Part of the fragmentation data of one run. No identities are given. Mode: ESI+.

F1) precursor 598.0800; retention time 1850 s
133.0859=16.2
287.1687=6.8
309.1863=12.6
309.2790=6.8
310.1959=8.2
313.3062=10.8
327.2135=9.6
353.2269=12.0
357.3339=14.4
415.2403=6.6
444.3271=8.0
459.2921=6.8
578.3248=6.2
579.3350=13.1
579.4638=9.4
581.4099=7.1
595.3594=6.1
596.3817=100.0

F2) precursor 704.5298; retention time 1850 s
291.2304=17.5
293.1764=7.6
307.2519=7.8
311.1823=32.6
312.1913=7.7
331.2682=8.8
337.2018=6.6
355.2201=10.7
437.3262=35.3
438.3292=9.0
495.3670=15.2
496.3658=10.3
565.5190=26.3
566.5173=7.9
687.5016=26.2
688.5046=15.4
702.5179=7.8
704.5266=100.0

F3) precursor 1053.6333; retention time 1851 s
307.2664=6.8
318.1438=16.2
336.1503=12.9
354.1820=8.6
366.3369=5.9
382.1610=6.7
403.2295=10.2
431.2377=8.9
447.1961=10.4
450.2486=5.9
458.3236=6.7
465.2080=8.0
550.2921=7.6
578.2933=14.2
596.3052=100.0
597.3089=34.0
598.3231=6.8
1053.6294=61.0

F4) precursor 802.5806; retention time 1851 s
283.2625=100.0
284.2653=45.6
285.1082=4.3
285.2596=4.7
301.7196=6.1
317.1223=4.1
359.2044=4.1
431.2773=4.2
472.3023=7.1
530.3420=5.5
537.4976=5.7
741.5240=4.6
750.5505=4.3
751.5385=5.1
785.5555=13.8
786.5649=25.7
787.5751=5.2
802.5897=57.4

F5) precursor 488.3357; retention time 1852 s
91.0514=45.5
101.0640=5.2
119.0875=4.6
163.0780=15.5
164.0768=6.1
250.0594=8.1
306.1312=7.7
314.3000=3.5
316.2234=3.1
345.1732=9.4
362.1914=44.2
418.2474=100.0
419.2392=4.2
468.3577=3.7
471.3094=4.3
473.4001=4.6
474.3107=78.5
488.3365=11.6

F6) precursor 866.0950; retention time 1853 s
129.0611=29.4
133.0864=100.0
306.7310=56.7
316.1106=28.3
328.7440=52.4
334.1854=28.9
337.2512=31.0
341.3176=32.1
342.2977=45.5
343.7550=26.7
353.3127=30.5
395.2791=29.4
566.2985=31.5
569.3192=28.9
571.5524=28.9
606.5559=56.7
833.5285=29.4
858.5662=40.6

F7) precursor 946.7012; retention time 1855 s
115.0774=83.7
117.0857=56.5
261.1027=48.9
276.0432=57.6
309.2697=51.1
340.2711=53.3
406.1951=48.9
423.2892=58.7
425.3331=52.2
466.8387=52.2
473.3985=46.7
501.4207=47.8
534.4310=52.2
563.5221=46.7
591.5927=100.0
597.1801=53.3
933.6208=46.7
940.6102=46.7

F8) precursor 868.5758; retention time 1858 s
267.0758=39.8
291.2168=72.4
299.2524=38.2
309.2679=100.0
314.7494=43.1
315.7032=39.8
329.2426=52.8
334.1869=39.0
379.2627=43.1
454.8061=60.2
483.8515=64.2
507.3244=43.1
519.2642=43.9
525.3978=39.0
543.8917=40.6
718.5341=40.6
733.5118=46.3
773.6082=43.1

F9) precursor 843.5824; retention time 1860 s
133.0825=100.0
274.1790=43.7
296.1924=37.2
309.1790=31.4
313.3009=78.6
317.2304=32.6
341.8058=47.9
342.2596=38.3
351.2296=38.3
353.2274=31.1
357.3344=75.1
358.3373=47.2
399.2642=34.1
423.7997=33.0
529.3463=37.2
835.0681=52.1
836.0742=91.6
838.5585=33.0

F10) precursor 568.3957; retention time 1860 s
133.0821=29.6
265.1578=13.1
283.1703=10.4
287.1727=12.9
309.2067=11.6
313.3059=34.0
327.1967=13.9
353.2091=23.2
357.1519=10.3
357.3332=15.9
371.2236=15.7
377.2084=14.1
397.2650=9.9
441.2732=8.8
485.2972=12.5
503.3170=11.2
565.6057=15.8
566.6198=100.0

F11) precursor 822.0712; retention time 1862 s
117.0816=18.7
129.0669=15.4
133.0819=12.8
147.0758=14.8
191.1019=12.5
299.7259=24.3
310.2142=13.9
314.3074=11.9
314.7476=12.1
343.7617=27.1
353.2057=11.6
357.3304=25.8
377.2188=18.1
401.3300=12.5
441.2769=13.6
501.3171=17.4
814.0768=18.9
822.0604=100.0

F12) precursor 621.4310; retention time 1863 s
95.0842=16.4
117.1030=15.3
133.0805=33.3
265.1640=17.8
292.2174=22.4
292.7328=13.9
306.2866=20.5
309.1942=18.3
339.3290=26.2
397.2487=14.6
441.2994=16.7
474.7953=14.2
590.5088=14.4
600.4021=14.6
607.5147=31.7
618.4789=24.0
619.4489=19.2
621.4271=100.0

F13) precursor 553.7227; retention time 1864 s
111.1164=21.9
117.0951=15.7
131.0691=18.9
133.0884=23.6
265.1681=16.4
283.1771=34.9
309.1891=15.7
311.2905=16.9
313.1814=18.9
313.3008=34.2
349.2493=18.5
371.0969=21.0
371.2340=32.3
503.2990=21.3
522.4039=15.9
550.6312=68.1
551.3824=21.7
551.6356=100.0

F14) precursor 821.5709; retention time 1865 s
117.0895=23.4
129.0661=11.4
133.0836=52.8
265.1695=13.0
287.1760=9.5
291.2280=9.5
313.3031=14.9
314.3138=15.3
319.7643=10.1
327.2051=9.8
357.3313=22.6
364.2915=14.1
397.2414=10.6
813.0522=15.5
813.5592=56.8
814.0571=50.0
814.5641=10.3
821.5722=100.0

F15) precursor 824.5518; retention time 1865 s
117.0866=11.7
284.7213=7.3
290.1563=6.4
292.7119=6.4
298.2087=8.8
299.7295=9.6
309.2751=11.1
314.7294=10.6
343.7603=15.4
372.7814=11.0
377.2035=8.5
423.2958=7.1
430.8156=11.0
438.2854=7.1
551.4937=7.9
809.5019=13.9
816.5266=8.0
824.5443=100.0

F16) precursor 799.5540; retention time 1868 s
117.0910=6.4
131.0675=7.3
133.0890=23.4
295.6951=8.4
309.1880=10.7
313.3113=23.1
342.2755=6.0
353.2162=8.1
357.3369=11.5
364.2776=6.4
385.8044=10.3
397.2545=8.8
679.4252=6.2
791.0486=7.5
791.5383=17.6
791.7357=5.8
792.0549=20.5
799.5569=100.0

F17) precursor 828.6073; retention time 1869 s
95.0873=9.1
107.0817=10.6
121.1009=10.7
306.7334=15.2
309.2759=100.0
310.2803=59.4
311.2910=11.3
349.2603=13.0
394.3018=11.0
429.3299=11.3
439.1320=13.7
473.3188=9.7
549.3686=10.3
669.4225=8.7
811.5867=11.3
812.5789=24.6
813.5837=8.4
828.6062=75.5

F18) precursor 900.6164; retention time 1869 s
270.0152=66.1
273.1934=71.4
278.2798=69.6
291.1983=62.5
337.2922=80.4
339.1266=67.9
373.2512=69.6
397.3319=82.1
415.2482=91.1
423.8102=100.0
461.2875=94.6
537.3060=83.9
543.3218=71.4
629.4886=64.3
699.4951=75.0
734.8490=66.1
806.5651=75.0
886.5376=73.2

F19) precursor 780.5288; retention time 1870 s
123.0804=2.5
147.0848=3.0
191.1173=3.4
273.6956=3.5
278.2276=2.2
298.7499=2.1
299.7227=3.5
309.2755=8.5
335.2665=2.2
341.3108=2.1
367.3331=3.1
389.2235=2.5
486.3238=2.5
745.5624=2.5
763.4784=2.1
764.4398=2.7
767.5616=3.3
780.5214=100.0

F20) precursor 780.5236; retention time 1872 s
115.0716=2.6
133.0867=4.1
147.0703=2.2
191.1161=2.3
270.6999=2.3
291.2280=2.9
299.7165=1.9
309.2737=17.0
323.2764=2.1
367.3604=2.6
441.2542=2.5
441.3676=2.5
695.5104=3.0
729.5259=1.9
731.5458=4.0
765.6038=2.2
767.5609=5.7
780.5225=100.0

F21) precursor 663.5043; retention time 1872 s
106.0727=26.2
121.0657=22.3
262.1962=20.2
284.7193=25.4
299.7239=24.3
305.2417=39.3
311.1830=36.2
325.1967=44.0
328.7395=24.7
335.1514=41.7
345.2661=25.4
452.3430=60.3
510.3887=22.8
643.4583=29.1
644.4812=41.4
649.4533=28.0
660.4897=69.4
661.4998=100.0

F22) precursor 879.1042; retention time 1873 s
105.0749=72.7
119.0840=66.7
130.1158=65.1
131.0639=60.6
265.1275=69.7
309.2252=62.1
310.1948=81.8
331.1187=62.1
345.2048=63.6
358.1450=63.6
398.7836=100.0
465.3236=62.1
515.8477=62.1
630.0863=72.7
764.5718=63.6
776.5938=62.1
813.5002=74.2
865.2437=65.1

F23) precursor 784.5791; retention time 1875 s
133.0865=3.7
309.2760=100.0
310.2814=37.3
311.2765=4.4
325.2833=3.3
353.2443=3.9
695.5377=8.1
696.5446=7.9
713.5554=4.8
731.5557=15.4
732.5679=6.2
733.5627=5.6
749.5671=11.9
750.5743=12.0
767.5626=16.9
768.5637=10.2
769.5505=3.8
784.5754=84.7

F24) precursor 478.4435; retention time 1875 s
107.0910=8.5
109.0935=12.1
111.1133=15.5
117.0895=27.9
271.2361=9.8
289.2985=10.8
309.2245=8.7
313.3082=100.0
314.3033=14.9
319.1337=10.1
371.2337=11.4
407.6532=11.0
417.3358=9.8
418.0804=9.9
433.3255=9.8
439.1238=11.9
463.4120=8.7
476.3506=25.0

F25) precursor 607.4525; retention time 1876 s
115.0784=38.4
117.0884=72.5
262.2032=24.6
291.2172=100.0
309.2708=63.3
310.2790=22.1
349.2603=79.1
350.2733=29.5
355.0713=26.1
389.2446=27.5
390.2497=21.2
393.3518=32.4
407.3005=58.6
425.3139=39.5
426.3157=28.8
465.3556=39.3
523.3789=28.6
605.4330=44.7

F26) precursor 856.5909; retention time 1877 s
91.0514=40.0
117.0911=40.0
133.0843=100.0
266.1750=38.5
331.2212=40.0
373.7384=42.2
390.2851=43.0
397.2416=37.8
421.2341=54.8
441.2737=59.3
461.9583=47.4
483.2686=48.9
507.2758=54.8
524.3311=41.5
560.3482=39.3
560.4421=41.5
769.0236=38.5
848.5760=45.9

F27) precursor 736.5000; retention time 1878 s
91.0508=2.2
95.0831=3.2
105.0653=2.7
107.0822=2.4
109.1004=2.3
133.0886=3.4
147.0925=2.2
291.2259=3.1
309.2766=54.1
367.3404=2.3
411.3450=2.2
441.3579=2.4
539.3877=2.1
574.4627=2.1
719.4943=3.0
723.5244=20.1
734.4910=9.0
736.4962=100.0

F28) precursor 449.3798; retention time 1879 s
91.0615=15.5
105.0669=16.7
133.0961=14.9
145.0906=11.7
174.0612=15.5
217.1229=10.2
271.2693=16.1
275.1927=14.0
283.2511=100.0
316.1242=15.2
351.2588=14.3
399.3153=31.3
417.3298=12.6
430.3352=12.9
434.3369=12.3
435.3338=17.0
436.3457=12.9
447.3158=19.9

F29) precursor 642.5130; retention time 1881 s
117.0870=2.4
133.0823=0.6
265.1593=0.8
301.2711=5.9
302.2735=0.8
309.1933=1.5
310.1887=0.7
367.2365=0.7
411.3585=0.7
477.3653=0.8
495.3879=1.7
535.4127=2.0
536.4137=0.8
625.4705=1.2
626.4952=0.7
639.3845=0.7
640.5162=1.0
642.5119=100.0

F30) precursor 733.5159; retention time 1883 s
113.0576=6.4
133.0836=26.9
265.1625=12.1
269.2788=7.6
295.6846=11.6
309.1978=6.8
313.3097=19.9
314.3127=6.4
319.7640=6.4
341.7767=14.0
357.3351=19.5
363.7847=8.0
397.2395=9.6
724.9982=30.6
725.5020=23.6
726.0079=11.3
726.4996=6.4
733.5180=100.0

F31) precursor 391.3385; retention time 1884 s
94.0592=15.1
97.0722=15.9
98.0680=14.4
99.0223=14.8
106.0830=14.0
108.0431=100.0
109.0430=26.6
117.0908=14.0
126.0515=21.4
136.0692=19.6
172.1299=21.0
204.0755=15.5
283.2579=60.2
284.2719=33.2
291.2632=15.5
295.2653=14.8
356.2693=28.4
389.2160=17.0

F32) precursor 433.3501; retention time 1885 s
108.0520=14.7
110.0719=15.0
121.1076=22.5
129.0657=17.4
135.1237=14.4
277.2109=100.0
279.2169=15.6
283.2554=95.2
284.2606=32.9
291.1946=18.0
365.3170=35.9
366.3193=18.3
368.1853=15.0
395.3178=21.0
414.3504=20.7
417.3339=19.8
431.3190=13.5
433.3474=59.6

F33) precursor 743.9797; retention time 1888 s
133.0865=23.1
262.1314=13.0
284.1324=24.4
299.7252=12.7
309.2739=40.4
310.2827=31.5
313.3009=28.7
316.1199=15.1
337.2376=12.6
352.2320=12.8
357.3357=21.6
724.5178=23.6
727.5662=11.0
735.4562=15.8
735.9298=11.8
736.4742=14.3
741.5435=31.5
743.9840=100.0

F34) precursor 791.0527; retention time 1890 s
117.0865=13.4
133.0936=16.8
265.1582=17.2
309.1802=15.2
318.2038=13.4
340.3163=12.0
353.2091=15.3
354.2175=14.0
354.7911=12.0
355.2878=16.5
371.2193=11.8
415.2489=20.8
657.8859=15.7
711.5184=21.5
782.5493=21.1
783.0237=14.3
784.5073=16.3
791.0516=100.0

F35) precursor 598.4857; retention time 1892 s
117.0867=2.0
133.0850=1.2
257.2432=1.0
265.1571=0.8
301.2716=11.1
302.2756=2.3
323.2044=2.6
345.2953=1.7
411.3610=19.0
412.3611=5.5
413.3712=0.9
433.3471=1.1
451.3627=2.1
491.3928=2.5
492.3885=0.9
581.4518=1.8
582.4507=0.9
598.4864=100.0

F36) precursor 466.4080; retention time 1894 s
91.0710=4.6
103.0915=3.8
111.1138=6.2
117.0870=13.6
127.1425=4.4
131.1155=6.2
135.1052=4.1
285.2802=72.8
286.2757=10.8
329.3043=17.6
384.2684=3.8
391.3433=17.6
392.3393=9.4
431.3758=8.1
449.3770=100.0
450.3864=26.4
451.3508=6.1
464.3760=6.3

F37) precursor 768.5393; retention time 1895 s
109.0963=4.5
111.1129=6.3
117.0911=9.0
133.0853=17.8
265.1620=5.5
295.6914=5.9
309.1931=5.3
339.3244=10.0
354.7768=7.2
377.3061=4.8
383.3463=8.8
634.8795=4.4
635.3854=3.9
760.0201=15.0
760.5302=24.3
761.0259=11.8
766.4969=4.9
768.5372=100.0

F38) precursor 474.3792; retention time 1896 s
93.0776=1.7
99.0403=3.7
105.0648=2.8
109.1034=1.6
116.0507=2.0
133.0770=1.7
307.0855=1.5
307.2628=100.0
308.2691=19.2
309.2791=28.9
310.2743=6.9
355.2294=1.7
401.2268=1.4
439.3340=1.4
457.3456=10.5
458.3463=2.6
472.3708=7.4
474.3751=2.8

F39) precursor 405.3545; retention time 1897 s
97.0567=50.6
108.0352=45.9
109.1032=40.0
110.1342=35.3
111.0173=47.0
132.0376=42.4
176.9434=35.3
265.2611=47.0
278.2062=47.0
281.2422=100.0
299.2535=56.5
317.2914=54.1
359.3503=60.0
369.1592=43.5
378.3472=45.9
389.1717=35.3
390.3088=47.0
403.3737=49.4

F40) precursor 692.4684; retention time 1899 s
117.0876=36.1
133.0852=100.0
134.0863=15.3
309.1940=18.1
313.3091=39.1
353.2128=14.9
357.3349=26.5
363.7927=11.6
397.2407=15.1
569.3452=14.4
677.5213=15.8
680.9779=18.8
681.4763=48.5
681.9774=18.8
689.4927=35.2
689.9901=87.0
690.4990=32.8
692.4667=50.0

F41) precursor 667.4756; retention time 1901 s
117.0884=37.2
131.0679=14.8
133.0851=100.0
265.1658=19.5
295.6873=15.0
309.1869=22.8
313.3085=77.1
314.3111=17.6
341.7729=19.9
353.2164=27.0
357.3341=48.1
363.7907=21.3
397.2426=19.4
546.8373=22.5
658.9631=51.7
659.4604=41.1
659.9637=23.3
667.4785=91.3

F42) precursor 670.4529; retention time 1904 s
117.0905=27.5
133.0852=100.0
265.1637=13.7
309.1868=16.5
313.3088=43.5
314.3125=13.5
341.7774=14.0
353.2116=16.0
357.3346=31.2
397.2429=15.5
547.3516=10.0
658.9579=18.0
659.4644=33.2
659.9677=15.0
661.4362=11.8
667.4724=16.0
667.9811=43.2
668.4803=17.6

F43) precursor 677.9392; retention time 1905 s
117.0877=73.4
133.0857=49.1
284.1309=48.4
295.7079=32.7
309.1946=47.3
313.3130=44.8
335.7511=33.1
336.2541=37.8
413.2804=30.9
447.3676=100.0
465.3648=54.1
466.3741=36.5
564.4412=97.3
565.4341=41.9
640.4695=30.6
649.5289=53.6
675.4881=35.6
677.9370=62.4

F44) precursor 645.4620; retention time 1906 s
117.0912=25.1
133.0844=100.0
265.1642=21.3
309.1913=31.4
313.3084=54.5
314.3111=14.7
341.7781=18.4
353.2171=25.1
357.3370=38.8
363.7853=16.2
397.2370=18.3
516.3088=14.6
524.8220=18.2
635.3849=9.5
636.9443=34.7
637.4525=28.1
637.9547=13.1
645.4612=33.1

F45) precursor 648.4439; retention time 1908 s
117.0897=26.6
133.0843=100.0
134.0875=8.3
265.1656=11.7
309.1902=15.3
313.3092=37.1
314.3092=9.5
342.2784=8.1
353.2172=15.3
357.3339=24.9
358.3366=7.8
397.2444=9.3
525.3280=7.9
636.9465=14.3
637.4495=30.0
645.4684=9.5
645.9623=23.5
648.4421=15.5

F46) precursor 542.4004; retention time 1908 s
91.0476=40.2
101.0511=25.4
103.0363=51.3
121.0928=24.6
133.0927=17.5
301.2732=20.4
313.2955=41.8
325.2878=51.9
327.1978=49.5
334.2061=16.7
489.3808=42.6
490.3610=22.5
524.3816=16.7
525.3905=29.6
539.4388=19.0
539.6135=18.5
540.4329=27.5
542.4010=100.0

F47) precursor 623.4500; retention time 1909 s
117.0883=28.4
133.0834=54.9
265.1663=38.5
309.1918=36.2
313.3073=100.0
314.3174=20.9
342.2725=17.3
353.2177=38.4
357.3337=71.6
358.3412=23.1
397.2494=36.2
441.2722=19.8
494.2993=27.2
502.8046=32.7
608.3819=18.3
614.9368=28.5
615.4335=19.3
623.4587=24.0

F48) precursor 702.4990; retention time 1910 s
95.0824=12.0
109.0983=15.0
111.1151=16.7
117.0908=15.2
133.0854=50.0
265.1648=16.3
283.1753=13.7
309.1953=21.1
339.3254=39.1
353.2213=15.8
354.7858=17.8
383.3513=28.0
568.8571=17.8
693.9832=75.3
694.4846=39.6
694.9843=20.1
700.5254=14.3
702.4984=100.0

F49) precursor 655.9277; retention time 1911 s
95.0806=30.9
109.0971=74.5
133.0846=31.4
284.1462=35.8
309.1853=31.9
309.2891=80.9
310.2779=82.9
313.3040=35.3
353.2379=30.4
357.3485=47.1
367.2304=32.8
371.1974=34.8
585.2953=34.8
621.4769=32.3
636.4835=53.4
637.5287=33.8
639.4786=47.6
653.4073=100.0

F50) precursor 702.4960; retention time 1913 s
95.0810=12.5
97.0978=17.4
109.0989=21.9
111.1164=16.6
117.0882=24.0
133.0846=58.3
265.1596=18.6
295.6889=16.7
339.3240=33.8
376.8009=15.3
383.3501=30.9
397.2494=12.7
568.8495=18.2
693.9869=57.7
694.4800=47.7
694.9937=22.1
696.4513=14.9
702.4933=100.0

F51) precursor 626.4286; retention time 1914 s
111.1147=9.3
117.0907=24.8
133.0851=100.0
134.0869=7.8
177.1116=8.8
265.1652=12.4
309.1911=12.9
313.3088=28.0
314.3125=8.3
353.2174=15.2
357.3339=22.5
358.3372=8.9
377.2133=7.7
397.2425=12.9
503.3153=9.9
614.9415=8.3
615.4337=16.1
623.9490=7.5

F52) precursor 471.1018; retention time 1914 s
91.0505=1.5
94.0311=1.5
108.0531=1.5
116.0529=12.9
143.0945=1.7
148.1226=1.5
271.0415=1.5
283.1631=2.6
286.0305=5.0
309.0512=1.8
315.2447=1.6
353.3006=1.5
397.1747=1.5
413.3096=1.5
434.4370=1.4
437.3679=1.5
469.3552=6.9
471.1023=100.0

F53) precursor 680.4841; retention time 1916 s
95.0814=28.7
109.1004=30.1
111.1171=36.2
117.0880=40.5
133.0853=96.4
265.1658=20.7
309.1918=29.4
339.3237=63.4
353.2167=22.7
383.3508=49.6
397.2420=23.9
546.8402=30.6
547.3408=25.8
665.5178=27.7
671.9741=61.2
672.4723=49.0
672.9700=25.4
680.4787=100.0

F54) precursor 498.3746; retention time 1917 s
91.0494=100.0
102.1231=10.0
115.0782=7.8
130.0367=29.7
163.0758=25.1
176.8672=6.9
259.1715=6.3
283.1837=19.2
284.1798=12.2
295.1529=5.8
313.1655=10.2
363.3070=32.0
364.3087=9.8
457.1371=7.4
481.3401=7.6
496.1376=7.0
496.3739=9.0
498.3775=23.6

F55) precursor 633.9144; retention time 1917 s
115.0714=40.1
117.0918=31.2
284.1444=29.3
285.0001=27.1
292.2173=26.5
301.0524=31.2
349.2650=29.3
355.0695=26.0
356.0742=44.5
357.0681=85.0
358.0670=44.0
359.0670=27.1
371.1006=30.4
372.1066=44.5
373.0954=100.0
374.1037=85.9
375.0905=42.9
407.2933=42.5

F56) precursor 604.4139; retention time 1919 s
89.0554=9.1
111.1155=10.1
117.0897=30.5
133.0843=100.0
134.0885=10.3
265.1629=14.1
283.1778=13.4
309.1928=20.8
313.3065=44.4
314.3094=15.5
322.2385=9.3
353.2177=17.7
357.3323=24.2
358.3400=11.9
397.2406=15.8
441.2759=8.7
591.3575=8.4
593.4211=8.8

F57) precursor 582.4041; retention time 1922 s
117.0910=33.3
133.0860=100.0
177.1111=19.7
265.1672=14.9
309.1876=25.1
310.1951=8.8
313.3117=49.7
314.3160=19.2
333.1838=11.8
353.2144=24.8
357.3331=29.2
358.3355=14.9
371.2278=8.8
377.2153=15.9
397.2456=12.3
421.2418=9.3
547.3347=15.1
569.3104=10.3

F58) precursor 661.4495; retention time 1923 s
95.0837=19.3
97.0971=19.8
109.1003=19.9
111.1132=41.0
117.0857=20.4
133.0851=100.0
265.1620=26.2
309.1936=22.7
339.3275=28.9
340.3277=25.8
353.2197=30.2
383.3513=37.8
384.3562=19.6
524.8313=17.1
650.4511=44.7
650.9543=21.1
658.9745=46.3
661.4432=24.9

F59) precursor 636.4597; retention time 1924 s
95.0829=21.5
97.0972=29.6
109.1069=27.9
111.1169=28.2
117.0878=69.5
133.0874=100.0
265.1712=21.0
291.2221=21.7
309.1918=43.9
339.3287=69.4
349.2562=19.6
353.2261=28.8
383.3489=50.4
397.2484=26.1
407.3041=25.8
503.3154=19.7
627.9349=48.0
636.4525=32.7

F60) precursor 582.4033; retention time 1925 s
97.0974=8.9
117.0890=22.8
133.0851=100.0
254.1398=8.8
265.1623=15.6
283.1760=17.2
309.1895=22.0
313.3087=42.7
314.3094=16.9
327.1989=10.8
333.1886=10.8
353.2102=24.1
355.2199=8.6
357.3370=40.1
358.3370=11.6
371.2347=10.2
377.2135=13.9
580.5178=9.6

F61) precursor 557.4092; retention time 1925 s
117.0878=31.6
133.0856=100.0
265.1641=16.3
269.2766=13.4
283.1742=14.6
309.1857=21.7
313.3104=62.4
327.2030=16.0
353.2112=28.0
357.3354=43.7
358.3385=12.8
371.2271=12.5
397.2392=30.2
428.2668=13.9
503.3081=20.7
547.3265=28.0
554.5438=48.6
555.5513=50.0

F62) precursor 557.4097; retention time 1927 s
117.0902=27.9
133.0864=100.0
177.1081=11.3
265.1659=19.7
309.1906=18.5
313.3119=46.5
314.3076=12.7
327.1998=13.1
353.2198=24.7
357.3351=35.0
397.2417=18.7
428.2597=13.5
441.2646=13.8
459.2743=13.6
503.3042=14.1
547.3352=21.2
554.5458=13.0
555.5510=22.2

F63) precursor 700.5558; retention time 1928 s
115.0751=1.1
117.0914=1.5
123.1177=0.6
265.1587=0.8
270.7108=1.2
273.1925=0.6
299.7259=0.7
301.2766=3.8
302.2783=1.1
310.2711=0.8
369.2397=0.7
451.3593=1.0
495.3719=0.8
503.3020=0.8
535.4132=2.0
680.4915=0.8
683.5533=0.7
700.5542=100.0

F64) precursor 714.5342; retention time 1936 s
103.0386=16.3
104.0396=1.5
133.0875=1.0
279.1639=1.6
284.7321=1.1
313.3072=7.8
323.1912=1.4
324.1808=1.0
357.3410=4.8
473.2523=4.9
474.2575=1.2
487.3426=1.6
697.5098=12.1
698.5091=8.0
699.5160=2.0
712.5021=2.3
712.6832=1.6
714.5339=100.0

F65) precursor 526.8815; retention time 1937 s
103.0775=13.8
125.0961=18.9
131.1101=14.1
133.0888=16.5
257.2489=17.8
313.3032=18.4
314.9407=13.5
315.2888=49.7
316.2956=33.5
327.2040=60.3
328.1968=19.5
347.2568=13.2
493.4030=13.5
508.4292=30.3
510.4123=23.8
523.6192=19.7
524.6028=100.0
525.3812=34.3

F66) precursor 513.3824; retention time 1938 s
89.0536=16.2
117.0887=15.0
133.0834=100.0
177.1129=19.8
265.1704=22.2
309.1874=26.2
313.3093=34.9
314.3099=12.0
327.2061=21.6
357.3278=20.8
358.3322=14.4
377.2142=13.2
384.7297=13.0
397.2441=16.1
459.2737=23.8
471.1058=23.8
473.1012=21.8
503.2988=56.4

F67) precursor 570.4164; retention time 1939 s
95.0784=32.7
97.0987=25.7
109.0996=30.0
111.1141=62.9
117.0894=57.2
133.0813=100.0
265.1650=27.6
309.1919=38.9
329.3025=28.3
339.3245=65.1
353.2166=50.3
371.2306=37.5
383.3481=50.7
397.2437=37.1
428.2543=28.2
441.2671=27.9
503.3039=28.2
547.3298=39.7

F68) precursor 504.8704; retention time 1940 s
101.0777=54.7
105.0864=64.1
111.0246=61.0
116.0519=100.0
124.0700=70.3
196.0699=57.8
267.1759=70.3
279.1982=64.1
291.2133=68.8
347.3551=57.8
359.2948=79.7
360.2141=71.9
409.3210=75.0
422.3284=59.4
432.2412=64.1
449.0865=64.1
449.2903=79.7
488.3087=87.5

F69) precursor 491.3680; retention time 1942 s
103.0375=100.0
117.0843=31.5
127.1522=16.2
133.0851=17.7
283.2514=22.3
296.1707=15.7
309.1796=36.5
313.3140=19.0
353.2136=32.0
357.3339=35.7
377.2208=17.2
398.2303=18.5
415.2667=33.7
421.2505=24.0
457.3436=16.2
459.2858=16.2
477.3795=25.5
485.3508=19.3

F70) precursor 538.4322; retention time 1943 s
103.0354=4.9
279.1354=1.9
284.3265=5.8
285.3326=1.0
297.1492=2.1
298.3484=9.0
299.3584=1.6
313.3136=3.0
314.3128=2.0
327.1952=1.3
357.3412=2.8
475.4136=1.1
521.4080=5.1
522.4045=1.6
536.4195=2.1
536.6108=100.0
538.4391=2.4

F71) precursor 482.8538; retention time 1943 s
95.0830=30.8
105.0668=18.7
109.0982=28.3
117.0834=26.8
121.0918=38.9
130.0559=24.2
143.0584=19.2
259.2587=21.2
283.1776=100.0
329.1572=23.2
347.3079=19.2
411.2886=17.7
425.3097=17.7
441.2622=24.7
445.3629=23.7
449.4626=27.8
480.4131=31.3
481.2669=20.7

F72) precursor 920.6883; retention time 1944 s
133.0852=30.6
270.1695=19.4
299.0610=38.9
303.1836=18.2
332.3042=21.4
339.2300=20.6
355.0688=32.2
371.1066=29.4
389.1021=19.0
410.3493=19.8
438.8147=21.8
441.2604=19.8
445.1111=21.4
477.8225=19.4
515.1323=19.4
904.6426=23.0
905.6686=100.0
906.6621=29.8

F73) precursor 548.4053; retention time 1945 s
95.0793=6.3
97.0977=3.6
109.0965=5.0
111.1166=6.7
117.0909=6.1
123.1122=4.9
133.0854=25.5
296.3219=7.4
298.3456=100.0
299.3491=15.9
309.1863=7.4
339.3222=6.8
353.2141=4.2
397.2493=3.6
415.2561=3.6
441.2671=4.3
459.2749=5.8
503.3112=3.7

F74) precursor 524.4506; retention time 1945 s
117.0880=3.5
131.1137=5.7
133.0890=4.8
283.1752=5.0
285.2770=51.4
286.2962=3.2
298.3441=4.6
327.1941=12.4
329.3073=6.6
375.3380=3.6
391.3320=3.7
431.3703=4.6
449.3796=6.6
507.4184=16.2
508.4279=11.5
509.4067=4.1
522.4407=11.6
522.5934=100.0

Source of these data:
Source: Bacteria (unidentified marine isolate)
MS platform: micrOTOF-Q II
Sample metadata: insecticidal activity class: C; material: bacterial culture extract; medium: A1 liquid medium; extract: ethyl acetate; method: C18 reverse phase, ESI positive, micrOTOF-Q II
Data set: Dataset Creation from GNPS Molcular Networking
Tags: Marine, Bacteria
